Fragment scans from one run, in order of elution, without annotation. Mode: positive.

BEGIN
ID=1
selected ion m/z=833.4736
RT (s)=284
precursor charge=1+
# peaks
833.4697  100
833.6028  4
833.6674  4
END

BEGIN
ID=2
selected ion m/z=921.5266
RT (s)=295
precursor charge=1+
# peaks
921.5213  100
921.6760  4
921.7503  4
END

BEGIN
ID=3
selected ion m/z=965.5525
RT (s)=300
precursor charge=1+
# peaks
965.5480  100
965.7117  5
965.7936  4
END

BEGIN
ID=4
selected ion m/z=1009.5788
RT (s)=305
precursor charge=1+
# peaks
1009.5729  100
1009.7477  5
1009.8336  5
END

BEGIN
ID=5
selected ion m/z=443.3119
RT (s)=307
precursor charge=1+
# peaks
52.0340  4
55.0521  3
60.0012  3
61.9564  4
68.1022  4
71.0792  4
101.0586  4
111.0934  4
230.0286  4
236.7785  4
267.2093  4
325.2475  4
390.2025  5
430.4125  4
431.9974  7
443.3084  100
END

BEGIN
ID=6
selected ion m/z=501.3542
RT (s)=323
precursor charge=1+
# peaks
61.8907  2
67.9217  2
83.8738  2
109.0006  2
147.9694  2
155.8191  2
173.0638  2
213.8618  2
214.9193  2
231.1832  3
249.1959  2
263.1737  4
264.1836  4
266.1971  3
267.2054  5
277.1901  4
291.2045  6
305.2220  3
307.2395  3
308.2083  3
322.2248  9
325.2464  10
331.2066  2
351.2256  5
352.7862  3
366.2498  7
367.2577  7
369.2713  3
385.2666  4
387.4322  3
400.4498  2
425.2997  20
453.5236  2
501.3523  100
END

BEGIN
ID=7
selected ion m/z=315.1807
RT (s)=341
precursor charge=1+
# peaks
121.0641  6
201.0730  12
243.1205  6
252.1962  4
270.2057  100
273.1225  4
287.0533  4
287.1384  4
297.1227  5
297.1574  4
297.2531  7
END

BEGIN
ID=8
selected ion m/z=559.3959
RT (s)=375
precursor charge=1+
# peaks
188.1302  6
219.1482  5
231.1845  2
233.1642  4
249.1574  2
263.1747  3
264.1822  8
265.1869  3
277.1898  5
291.2060  5
292.2123  3
293.1855  4
306.1921  2
308.2086  5
309.2154  2
321.2151  4
322.2243  8
323.2285  4
325.2486  3
335.2318  5
349.2468  5
350.2523  3
351.2270  6
352.2297  2
366.2500  6
367.2567  8
380.2665  3
407.2885  3
425.2996  17
426.3028  9
483.3408  15
484.3445  9
501.3550  3
541.3825  9
542.3864  5
559.3932  100
END

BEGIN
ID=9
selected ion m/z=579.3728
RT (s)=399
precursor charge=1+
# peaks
578.3575  34
579.3694  100
END

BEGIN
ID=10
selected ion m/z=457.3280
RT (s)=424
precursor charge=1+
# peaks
77.0825  4
149.9944  4
161.1081  6
188.1311  9
202.1476  11
247.1807  10
263.1765  5
264.1838  14
265.2511  4
275.9519  4
290.1998  5
305.2230  22
320.2087  5
322.2261  5
323.2316  33
340.2338  7
344.0423  4
363.2645  4
381.2742  19
398.2770  5
457.3267  100
END

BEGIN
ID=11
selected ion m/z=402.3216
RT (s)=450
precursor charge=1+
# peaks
55.9191  6
77.8873  6
80.9584  8
168.2125  6
209.8459  7
315.1287  7
351.8073  6
387.3150  7
402.3245  100
END

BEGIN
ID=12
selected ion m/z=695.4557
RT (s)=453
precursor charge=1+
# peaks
695.4528  100
END

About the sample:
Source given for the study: environmental samples
Mass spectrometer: LTQ Orbitrap Elite
Study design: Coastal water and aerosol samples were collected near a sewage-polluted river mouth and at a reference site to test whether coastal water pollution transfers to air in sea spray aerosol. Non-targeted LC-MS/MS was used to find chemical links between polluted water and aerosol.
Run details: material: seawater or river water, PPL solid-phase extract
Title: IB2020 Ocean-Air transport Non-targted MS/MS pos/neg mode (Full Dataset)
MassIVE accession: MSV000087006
